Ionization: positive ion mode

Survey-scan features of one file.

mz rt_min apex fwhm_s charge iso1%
1126.753 17.67 1.9e1 4 - -
680.674 17.67 7.1e1 7 - -
631.583 17.67 6.9e1 4 - -
521.490 17.67 3.0e1 4 - -
907.820 17.67 2.9e1 9 - -
527.536 17.67 2.9e1 3 - -
530.469 17.67 2.5e1 9 - -
840.819 17.67 2.4e1 8 - -
582.866 17.67 2.2e1 4 - -
604.857 17.67 1.8e1 3 - -
864.772 17.67 1.4e1 7 - -
712.658 17.68 4.8e1 6 - -
938.750 17.68 4.7e1 9 - -
685.610 17.68 4.6e1 3 - -
771.832 17.68 3.2e1 4 - -
505.431 17.68 2.8e1 6 - -
774.774 17.68 2.2e1 7 - -
243.950 17.68 1.4e1 5 - -
615.556 17.69 6.6e1 20 - -
734.779 17.69 6.2e1 3 - -
605.903 17.69 4.8e1 13 - -
1006.752 17.69 4.7e1 8 - -
401.935 17.69 4.5e1 11 - -
521.478 17.69 3.9e1 5 - -
421.332 17.69 3.7e1 4 - -
681.691 17.69 3.3e1 4 - -
718.832 17.69 2.4e1 4 - -
650.847 17.69 2.2e1 4 - -
736.809 17.69 1.6e1 6 - -
1414.640 17.69 1.6e1 4 - -
665.660 17.70 7.1e1 10 - -
631.590 17.70 7.1e1 8 - -
563.525 17.70 6.5e1 6 - -
626.655 17.70 4.8e1 3 - -
627.547 17.70 4.7e1 6 - -
1382.711 17.70 3.7e1 6 - -
666.814 17.70 3.6e1 3 - -
1216.749 17.70 2.6e1 4 - -
721.656 17.71 5.4e1 6 - -
573.511 17.71 4.8e1 12 - -
